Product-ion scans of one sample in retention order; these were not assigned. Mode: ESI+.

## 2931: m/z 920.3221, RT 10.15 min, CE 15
Peak	m/z	height [%]
1	121.104	45
2	124.161	43
3	131.996	66
4	159.172	56
5	788.524	46
6	798.643	43
7	807.141	62
8	808.400	44
9	817.834	55
10	836.201	45
11	843.929	98
12	858.923	53
13	862.655	54
14	866.901	68
15	881.976	50
16	885.119	86
17	886.856	47
18	888.690	46
19	894.318	67
20	899.153	77
21	905.553	100
22	908.970	47

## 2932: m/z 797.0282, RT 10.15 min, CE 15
Peak	m/z	height [%]
1	120.083	45
2	138.162	94
3	143.887	66
4	177.111	28
5	331.221	32
6	360.151	26
7	389.152	36
8	465.691	26
9	502.756	25
10	547.270	45
11	590.344	36
12	611.993	48
13	621.330	53
14	659.869	51
15	669.002	28
16	683.625	69
17	750.395	36
18	768.846	40
19	784.089	67
20	789.177	100
21	791.365	32
22	793.402	30

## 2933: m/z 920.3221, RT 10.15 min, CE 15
Peak	m/z	height [%]
1	145.957	100
2	224.771	42
3	381.426	42
4	402.716	45
5	514.168	48
6	619.903	46
7	708.221	50
8	740.152	48
9	823.161	44
10	827.221	42
11	837.741	39
12	849.486	51
13	851.872	88
14	893.032	59
15	893.886	74
16	896.948	98
17	899.928	56
18	906.470	42
19	907.629	50
20	912.383	51
21	915.957	42
22	916.503	49

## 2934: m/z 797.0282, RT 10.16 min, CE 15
Peak	m/z	height [%]
1	120.080	37
2	129.105	28
3	130.102	30
4	136.074	60
5	243.144	29
6	268.176	30
7	408.227	43
8	607.285	46
9	612.317	28
10	646.313	29
11	655.317	30
12	700.057	34
13	700.698	52
14	716.118	37
15	718.143	100
16	721.811	31
17	725.424	34
18	737.506	63
19	739.080	33
20	765.399	32
21	773.211	32
22	792.087	39

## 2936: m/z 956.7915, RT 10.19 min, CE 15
Peak	m/z	height [%]
1	72.081	58
2	136.076	69
3	173.089	45
4	219.124	58
5	252.095	50
6	509.596	57
7	519.267	57
8	530.566	75
9	545.573	45
10	622.636	58
11	727.380	65
12	744.647	47
13	749.406	45
14	755.745	67
15	771.901	50
16	799.044	45
17	862.645	51
18	864.419	64
19	867.029	100
20	871.452	50
21	891.118	48
22	922.933	90

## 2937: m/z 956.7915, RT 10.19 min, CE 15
Peak	m/z	height [%]
1	84.081	60
2	86.097	75
3	115.088	80
4	428.243	50
5	548.268	77
6	574.953	71
7	620.312	57
8	634.022	51
9	651.318	45
10	697.357	100
11	718.671	74
12	737.168	96
13	746.864	75
14	759.365	57
15	780.084	85
16	788.463	49
17	815.806	60
18	903.106	50
19	910.113	54
20	933.640	75
21	948.027	49
22	949.670	67

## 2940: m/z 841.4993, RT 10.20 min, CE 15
Peak	m/z	height [%]
1	135.992	28
2	278.744	18
3	300.721	17
4	307.171	17
5	323.900	83
6	420.211	15
7	489.149	15
8	535.743	16
9	707.232	72
10	795.601	15
11	797.151	21
12	801.724	35
13	804.949	17
14	806.990	26
15	810.709	100
16	814.492	24
17	819.999	72
18	821.559	54
19	831.619	53
20	833.917	17
21	834.905	21
22	838.477	17

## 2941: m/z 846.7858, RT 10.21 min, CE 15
Peak	m/z	height [%]
1	76.896	20
2	102.053	15
3	129.103	22
4	136.078	17
5	370.936	15
6	453.029	15
7	568.794	29
8	606.339	15
9	620.603	65
10	640.116	16
11	645.458	18
12	724.271	17
13	740.932	21
14	756.607	44
15	760.740	23
16	780.027	19
17	810.311	19
18	812.387	23
19	818.517	55
20	820.945	56
21	823.465	25
22	843.190	100

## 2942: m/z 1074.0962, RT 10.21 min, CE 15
Peak	m/z	height [%]
1	374.431	49
2	656.333	44
3	743.370	58
4	758.493	71
5	762.054	35
6	840.188	48
7	867.573	100
8	876.947	43
9	912.380	54
10	926.764	47
11	1001.663	89
12	1003.891	42
13	1014.570	79
14	1022.979	37
15	1030.238	34
16	1031.648	51
17	1045.446	50
18	1049.218	40
19	1054.911	67
20	1055.938	39
21	1064.479	40
22	1066.520	42

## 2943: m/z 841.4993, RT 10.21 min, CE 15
Peak	m/z	height [%]
1	368.159	69
2	550.329	58
3	575.584	67
4	600.305	57
5	601.073	60
6	625.166	56
7	670.057	80
8	693.103	94
9	694.048	60
10	715.114	62
11	728.843	72
12	732.011	75
13	748.630	52
14	754.154	82
15	767.694	100
16	784.465	55
17	794.988	81
18	802.225	51
19	802.921	90
20	825.151	62
21	827.053	80
22	839.599	50

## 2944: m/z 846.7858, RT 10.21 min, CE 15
Peak	m/z	height [%]
1	136.078	56
2	289.109	50
3	305.161	44
4	639.106	74
5	664.308	86
6	668.030	93
7	680.342	50
8	686.428	71
9	691.628	66
10	693.399	72
11	742.552	55
12	782.909	46
13	788.798	56
14	789.615	100
15	800.186	60
16	804.760	64
17	807.091	73
18	811.401	81
19	828.083	88
20	831.168	73
21	840.166	54
22	840.434	79

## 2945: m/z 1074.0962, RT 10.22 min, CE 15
Peak	m/z	height [%]
1	62.960	11
2	213.204	49
3	299.224	100
4	353.333	13
5	406.274	45
6	569.827	13
7	619.349	12
8	656.454	74
9	692.404	19
10	729.876	23
11	771.683	14
12	799.491	17
13	812.725	18
14	814.776	24
15	881.421	18
16	914.150	16
17	929.016	13
18	964.154	16
19	965.533	17
20	966.023	13
21	1001.373	39
22	1031.372	18

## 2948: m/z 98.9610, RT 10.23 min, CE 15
Peak	m/z	height [%]
1	51.998	14
2	53.977	14
3	55.069	3
4	56.891	7
5	63.095	4
6	63.983	4
7	66.931	5
8	67.041	5
9	68.993	5
10	71.908	7
11	72.951	19
12	76.010	3
13	78.087	3
14	80.926	8
15	85.010	5
16	87.016	100
17	87.054	3
18	92.120	98
19	94.977	5
20	95.905	9

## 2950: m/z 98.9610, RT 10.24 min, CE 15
Peak	m/z	height [%]
1	89.882	100

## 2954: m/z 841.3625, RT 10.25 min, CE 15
Peak	m/z	height [%]
1	69.883	17
2	103.888	15
3	136.092	17
4	184.182	35
5	191.196	14
6	199.207	28
7	224.003	54
8	387.420	16
9	517.464	18
10	699.627	27
11	699.990	37
12	708.588	20
13	765.958	17
14	766.239	26
15	783.930	20
16	796.550	65
17	820.206	26
18	829.931	41
19	833.468	18
20	833.680	100
21	839.282	23
22	841.356	53

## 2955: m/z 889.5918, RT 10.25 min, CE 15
Peak	m/z	height [%]
1	210.121	32
2	236.191	21
3	649.980	47
4	668.385	21
5	681.849	36
6	687.981	27
7	689.363	19
8	723.906	18
9	736.004	22
10	737.246	22
11	745.320	100
12	758.615	26
13	758.988	22
14	762.004	33
15	769.416	22
16	779.073	53
17	784.444	18
18	844.323	26
19	857.171	49
20	858.750	25
21	867.230	25
22	881.335	29

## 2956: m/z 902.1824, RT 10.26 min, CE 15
Peak	m/z	height [%]
1	86.096	20
2	130.003	100
3	447.713	19
4	615.295	24
5	691.368	20
6	744.393	25
7	758.189	25
8	799.340	48
9	814.258	41
10	822.865	26
11	837.423	22
12	850.457	74
13	852.400	23
14	860.290	48
15	864.740	29
16	868.990	19
17	872.674	22
18	876.069	44
19	881.450	22
20	894.733	19
21	898.630	20
22	900.126	19

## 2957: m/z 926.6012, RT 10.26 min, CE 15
Peak	m/z	height [%]
1	470.201	52
2	596.856	40
3	639.348	52
4	656.367	39
5	685.328	35
6	705.655	37
7	748.572	53
8	756.863	76
9	760.573	35
10	768.147	40
11	782.321	40
12	802.216	49
13	815.151	36
14	819.956	53
15	841.671	36
16	862.116	35
17	892.457	36
18	897.002	43
19	897.336	81
20	915.111	51
21	917.915	89
22	920.341	100

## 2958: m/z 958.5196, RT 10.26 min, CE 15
Peak	m/z	height [%]
1	120.081	32
2	262.129	26
3	266.165	100
4	610.826	29
5	682.997	24
6	722.032	28
7	732.635	41
8	755.162	35
9	784.000	38
10	842.603	28
11	843.552	33
12	864.287	27
13	870.757	41
14	879.864	32
15	886.060	34
16	891.841	36
17	897.238	29
18	906.571	28
19	924.171	44
20	933.652	32
21	933.738	37
22	944.854	29

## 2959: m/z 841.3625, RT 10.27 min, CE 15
Peak	m/z	height [%]
1	136.076	42
2	183.152	43
3	287.864	49
4	304.720	54
5	333.837	38
6	373.185	44
7	419.243	45
8	445.158	40
9	477.284	68
10	484.727	40
11	534.168	45
12	556.755	47
13	659.212	40
14	660.533	43
15	666.377	57
16	673.964	44
17	726.721	100
18	735.859	73
19	764.910	46
20	808.162	52
21	809.598	40
22	832.598	52

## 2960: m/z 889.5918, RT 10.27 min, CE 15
Peak	m/z	height [%]
1	86.096	65
2	87.096	45
3	192.077	65
4	446.230	62
5	498.244	56
6	510.574	44
7	614.001	50
8	644.015	63
9	684.592	68
10	719.487	66
11	738.902	59
12	741.418	50
13	743.750	52
14	751.167	48
15	752.054	48
16	817.562	53
17	828.045	75
18	838.297	66
19	864.092	62
20	881.445	94
21	883.924	100
22	886.292	58

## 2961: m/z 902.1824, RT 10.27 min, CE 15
Peak	m/z	height [%]
1	136.073	36
2	316.855	34
3	399.189	33
4	556.259	41
5	573.616	100
6	599.181	45
7	606.135	47
8	665.123	42
9	699.127	43
10	704.899	47
11	741.132	55
12	758.074	35
13	794.419	59
14	832.886	98
15	862.700	47
16	870.697	47
17	871.852	38
18	879.897	56
19	893.343	48
20	894.769	78
21	896.450	41
22	897.452	63

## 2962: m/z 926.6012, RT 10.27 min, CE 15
Peak	m/z	height [%]
1	120.080	19
2	127.088	13
3	159.089	16
4	203.119	13
5	430.446	16
6	453.449	21
7	462.166	100
8	574.775	13
9	645.336	17
10	651.839	15
11	705.844	19
12	740.043	38
13	821.750	24
14	833.774	29
15	844.774	14
16	869.952	20
17	886.297	30
18	886.494	21
19	887.312	45
20	895.094	26
21	907.291	30
22	915.977	14

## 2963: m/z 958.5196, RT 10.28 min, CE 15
Peak	m/z	height [%]
1	216.114	60
2	432.118	95
3	589.255	52
4	616.342	54
5	635.804	100
6	709.183	53
7	732.026	61
8	740.352	72
9	745.723	59
10	764.588	59
11	776.893	57
12	807.356	57
13	815.537	85
14	816.930	51
15	822.153	58
16	848.635	96
17	878.053	65
18	888.465	56
19	899.491	57
20	929.945	65
21	932.340	71
22	955.043	57

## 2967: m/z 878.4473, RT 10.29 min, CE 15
Peak	m/z	height [%]
1	71.078	27
2	83.897	100
3	102.880	35
4	277.061	42
5	310.164	68
6	402.876	44
7	778.651	22
8	799.272	22
9	813.730	26
10	822.546	51
11	822.788	32
12	826.478	25
13	842.830	63
14	851.751	84
15	851.773	35
16	856.483	60
17	859.261	31
18	860.839	43
19	863.470	33
20	869.890	35
21	872.369	33
22	873.078	37

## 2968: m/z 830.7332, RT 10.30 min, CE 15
Peak	m/z	height [%]
1	84.042	22
2	110.070	15
3	187.141	18
4	197.127	16
5	218.869	100
6	258.136	16
7	327.890	36
8	361.217	24
9	426.445	16
10	473.515	17
11	480.671	50
12	513.291	23
13	530.201	15
14	576.848	16
15	632.651	16
16	673.359	24
17	716.208	25
18	727.375	16
19	737.714	28
20	779.474	28
21	796.408	23
22	796.716	21

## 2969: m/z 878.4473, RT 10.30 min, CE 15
Peak	m/z	height [%]
1	121.059	100
2	132.121	20
3	136.074	14
4	328.226	18
5	555.136	13
6	561.112	20
7	591.796	13
8	678.508	15
9	746.403	12
10	748.845	20
11	780.234	32
12	781.779	13
13	788.779	14
14	796.066	15
15	813.105	13
16	818.930	16
17	841.003	24
18	845.622	19
19	859.866	25
20	870.146	36
21	872.269	23
22	876.737	12

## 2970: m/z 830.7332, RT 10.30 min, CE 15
Peak	m/z	height [%]
1	129.103	15
2	246.127	14
3	271.962	16
4	273.158	16
5	348.115	13
6	526.267	23
7	557.682	13
8	647.269	27
9	661.957	19
10	668.114	17
11	684.792	24
12	718.027	19
13	720.398	14
14	731.790	18
15	746.543	18
16	748.409	21
17	794.465	14
18	797.366	13
19	819.761	15
20	821.139	27
21	823.452	14
22	827.355	100

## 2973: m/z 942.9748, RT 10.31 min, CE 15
Peak	m/z	height [%]
1	53.019	35
2	92.006	43
3	141.928	40
4	142.852	27
5	227.288	31
6	378.961	29
7	786.841	30
8	792.773	28
9	799.860	34
10	821.006	100
11	831.271	30
12	859.003	77
13	885.009	49
14	893.279	44
15	899.718	30
16	905.967	43
17	908.054	40
18	913.413	26
19	924.830	59
20	925.394	27
21	930.041	44
22	933.614	34

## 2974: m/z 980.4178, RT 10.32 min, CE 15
Peak	m/z	height [%]
1	114.064	100
2	341.305	41
3	379.990	36
4	449.427	33
5	485.874	86
6	556.413	31
7	694.256	63
8	709.056	30
9	718.032	87
10	819.456	30
11	842.584	64
12	870.769	44
13	872.834	59
14	873.647	77
15	878.286	56
16	933.403	60
17	933.781	30
18	934.154	34
19	944.239	89
20	949.714	30
21	952.876	31
22	972.309	53

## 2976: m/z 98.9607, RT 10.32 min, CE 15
Peak	m/z	height [%]
1	52.488	80
2	59.102	68
3	77.659	100
4	81.597	68

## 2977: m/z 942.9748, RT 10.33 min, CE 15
Peak	m/z	height [%]
1	86.095	36
2	144.900	33
3	231.927	88
4	362.236	36
5	454.270	40
6	650.875	38
7	672.686	52
8	686.577	50
9	718.887	65
10	757.591	33
11	777.189	38
12	816.128	51
13	816.755	45
14	835.048	39
15	836.568	47
16	875.950	37
17	881.725	100
18	882.729	32
19	891.467	31
20	910.132	47
21	934.065	47
22	935.457	33

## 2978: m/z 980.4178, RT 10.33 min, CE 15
Peak	m/z	height [%]
1	478.276	34
2	608.965	33
3	637.852	34
4	683.318	32
5	710.862	37
6	767.784	70
7	783.765	34
8	786.039	56
9	835.108	32
10	854.492	38
11	859.259	33
12	875.774	41
13	878.077	42
14	879.102	63
15	879.257	52
16	909.684	37
17	937.883	50
18	941.604	68
19	946.629	91
20	956.629	49
21	971.111	52
22	978.228	100

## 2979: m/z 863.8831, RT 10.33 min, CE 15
Peak	m/z	height [%]
1	84.081	42
2	129.067	40
3	136.075	41
4	171.078	61
5	227.062	49
6	503.291	41
7	506.435	60
8	571.775	40
9	679.711	45
10	729.068	44
11	731.744	70
12	739.352	41
13	743.826	40
14	755.883	43
15	769.773	40
16	774.089	83
17	794.547	51
18	809.552	53
19	815.464	48
20	844.933	100
21	853.078	76
22	861.414	41

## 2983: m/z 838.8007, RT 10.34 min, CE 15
Peak	m/z	height [%]
1	226.117	22
2	262.116	24
3	262.867	40
4	291.810	100
5	293.980	52
6	346.338	23
7	459.745	25
8	464.964	25
9	489.210	23
10	501.266	24
11	621.677	26
12	699.061	37
13	704.039	22
14	737.180	50
15	743.120	21
16	806.019	30
17	811.606	22
18	813.304	24
19	817.006	35
20	823.984	73
21	824.929	42
22	833.048	24

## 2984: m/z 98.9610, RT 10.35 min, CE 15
Peak	m/z	height [%]
1	52.055	94
2	62.146	45
3	91.069	100

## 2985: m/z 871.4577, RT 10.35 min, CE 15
Peak	m/z	height [%]
1	112.042	22
2	152.135	29
3	354.682	26
4	381.678	30
5	388.668	65
6	389.393	55
7	623.860	31
8	672.491	36
9	691.373	91
10	713.288	47
11	714.552	33
12	777.652	25
13	790.767	75
14	796.854	28
15	802.390	28
16	804.737	31
17	814.021	100
18	825.055	46
19	827.775	29
20	835.246	22
21	855.247	31
22	857.649	23

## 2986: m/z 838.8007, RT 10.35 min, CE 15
Peak	m/z	height [%]
1	84.083	31
2	86.096	47
3	120.081	31
4	143.076	27
5	215.135	40
6	369.176	36
7	439.867	100
8	549.994	39
9	551.133	37
10	619.344	49
11	653.277	43
12	679.506	77
13	728.005	30
14	731.747	67
15	764.424	33
16	765.770	48
17	768.733	32
18	792.886	37
19	809.096	37
20	811.130	45
21	817.955	76
22	836.113	54

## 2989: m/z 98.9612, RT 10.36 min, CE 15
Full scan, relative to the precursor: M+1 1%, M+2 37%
Peak	m/z	height [%]
1	50.972	20
2	51.010	5
3	51.996	25
4	62.031	5
5	75.110	100
6	77.031	9
7	78.875	4
8	79.912	7
9	82.025	9
10	95.111	7

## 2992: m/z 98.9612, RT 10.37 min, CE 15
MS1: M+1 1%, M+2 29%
Peak	m/z	height [%]
1	50.070	55
2	54.891	12
3	56.961	61
4	57.920	24
5	67.034	11
6	67.073	17
7	75.052	19
8	78.016	32
9	80.996	61
10	82.970	86
11	83.024	20
12	83.989	14
13	86.976	29
14	87.942	12
15	91.934	13
16	93.066	15
17	94.126	100

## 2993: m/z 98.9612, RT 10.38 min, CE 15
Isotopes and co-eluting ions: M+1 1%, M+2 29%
Peak	m/z	height [%]
1	68.578	100

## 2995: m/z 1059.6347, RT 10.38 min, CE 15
Peak	m/z	height [%]
1	104.978	48
2	767.193	55
3	820.373	34
4	848.246	45
5	874.977	37
6	880.236	35
7	889.591	38
8	899.287	45
9	904.992	37
10	937.856	45
11	949.526	51
12	951.627	43
13	958.764	100
14	961.207	80
15	976.274	39
16	977.161	34
17	990.054	36
18	993.281	34
19	1017.097	35
20	1028.309	35
21	1030.945	69
22	1039.620	43

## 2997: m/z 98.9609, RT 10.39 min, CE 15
Peak	m/z	height [%]
1	81.049	100

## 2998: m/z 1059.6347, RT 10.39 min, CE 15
Peak	m/z	height [%]
1	184.113	48
2	333.870	66
3	575.894	40
4	622.056	86
5	635.837	81
6	762.403	40
7	774.413	100
8	812.438	49
9	841.426	72
10	883.386	53
11	932.990	53
12	957.450	59
13	973.838	59
14	994.098	37
15	1013.146	39
16	1024.059	64
17	1032.786	51
18	1043.038	40
19	1046.431	55
20	1049.181	42
21	1056.407	98
22	1058.018	91

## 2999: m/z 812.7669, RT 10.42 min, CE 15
Peak	m/z	height [%]
1	120.080	37
2	129.065	100
3	161.136	28
4	174.055	37
5	178.131	34
6	231.113	34
7	245.095	42
8	276.140	34
9	277.116	41
10	286.115	29
11	295.214	47
12	408.016	36
13	413.161	45
14	469.779	34
15	515.185	39
16	548.175	28
17	554.359	32
18	567.285	35
19	629.403	91
20	713.373	40
21	720.958	29
22	752.370	37

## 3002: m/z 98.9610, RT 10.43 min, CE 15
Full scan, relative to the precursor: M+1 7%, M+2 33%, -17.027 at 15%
Peak	m/z	height [%]
1	50.080	44
2	54.013	7
3	55.009	25
4	60.041	13
5	60.093	100
6	65.090	47
7	67.970	8
8	68.930	60
9	71.998	9
10	76.944	14
11	76.952	55
12	82.003	30
13	88.991	24
14	89.059	8

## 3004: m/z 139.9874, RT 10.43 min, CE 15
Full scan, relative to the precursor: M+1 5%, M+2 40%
Peak	m/z	height [%]
1	98.960	69
2	98.965	40
3	115.054	39
4	124.834	34
5	136.902	100

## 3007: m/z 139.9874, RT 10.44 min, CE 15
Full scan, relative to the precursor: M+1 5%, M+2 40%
Peak	m/z	height [%]
1	73.670	30
2	98.071	100
3	98.964	96
4	101.644	35
5	102.013	41

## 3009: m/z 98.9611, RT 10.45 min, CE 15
Peak	m/z	height [%]
1	56.978	57
2	69.046	18
3	70.103	8
4	70.969	29
5	81.037	11
6	88.029	11
7	90.989	8
8	91.930	16
9	93.980	100
10	95.990	37
11	97.127	16

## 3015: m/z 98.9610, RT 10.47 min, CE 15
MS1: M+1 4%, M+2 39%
Peak	m/z	height [%]
1	78.366	100

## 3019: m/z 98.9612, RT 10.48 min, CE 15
Peak	m/z	height [%]
1	89.747	100

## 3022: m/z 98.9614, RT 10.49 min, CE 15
Peak	m/z	height [%]
1	50.079	54
2	53.001	32
3	54.927	9
4	56.982	40
5	62.955	19
6	68.052	24
7	68.945	26
8	70.926	93
9	76.928	28
10	80.976	14
11	85.114	8
12	86.915	100
13	86.946	19
14	89.004	9
15	93.107	13
16	94.059	94
17	96.921	28
18	97.073	68

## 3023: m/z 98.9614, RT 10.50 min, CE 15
Peak	m/z	height [%]
1	57.306	49
2	68.978	100
3	70.739	30
4	72.869	40
5	75.797	30
6	76.447	35
7	79.447	60
8	83.232	49
9	94.489	79

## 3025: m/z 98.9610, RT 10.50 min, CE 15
Peak	m/z	height [%]
1	53.077	17
2	53.961	40
3	54.031	57
4	55.083	23
5	61.087	100
6	63.035	18
7	64.909	80
8	67.096	75
9	69.937	31
10	70.958	19
11	72.015	40
12	75.005	18
13	78.999	48

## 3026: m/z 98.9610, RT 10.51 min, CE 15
Peak	m/z	height [%]
1	94.141	100

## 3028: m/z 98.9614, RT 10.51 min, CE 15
Peak	m/z	height [%]
1	55.926	7
2	56.072	4
3	62.952	3
4	65.097	100
5	66.097	11
6	67.010	6
7	67.076	7
8	68.999	5
9	70.927	2
10	71.986	2
11	73.103	2
12	73.910	2
13	78.909	8
14	81.041	4
15	81.965	6
16	86.065	9
17	92.887	4
18	93.858	5
19	95.998	5

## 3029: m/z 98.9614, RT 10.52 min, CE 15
Peak	m/z	height [%]
1	73.292	100

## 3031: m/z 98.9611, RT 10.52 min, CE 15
Peak	m/z	height [%]
1	53.908	7
2	57.069	9
3	59.076	100
4	61.008	8
5	70.888	46
6	70.985	11
7	75.086	45
8	77.925	40
9	78.879	9
10	80.007	59

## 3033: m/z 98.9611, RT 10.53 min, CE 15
Peak	m/z	height [%]
1	70.755	100

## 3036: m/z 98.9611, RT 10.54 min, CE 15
Peak	m/z	height [%]
1	53.035	94
2	53.065	3
3	54.044	25
4	55.050	100
5	55.080	4
6	56.961	8
7	64.989	5
8	80.910	76
9	82.034	4
10	85.894	9
11	89.002	63
12	91.930	34
13	93.114	4
14	97.120	4

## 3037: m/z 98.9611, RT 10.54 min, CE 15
Peak	m/z	height [%]
1	64.657	81
2	75.880	100

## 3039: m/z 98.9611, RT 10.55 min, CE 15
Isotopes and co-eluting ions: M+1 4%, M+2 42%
Peak	m/z	height [%]
1	51.013	15
2	51.898	56
3	51.900	15
4	55.973	100
5	77.092	8
6	80.902	20
7	82.881	13
8	83.883	14
9	95.972	18
10	96.945	30

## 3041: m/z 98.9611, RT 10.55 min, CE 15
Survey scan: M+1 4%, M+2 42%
Peak	m/z	height [%]
1	54.440	6
2	60.864	22
3	61.795	9
4	69.302	5
5	70.763	4
6	73.352	4
7	73.871	13
8	82.079	100
9	82.116	3
10	83.284	3
11	96.240	8

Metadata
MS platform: Waters SYNAPT G2-S
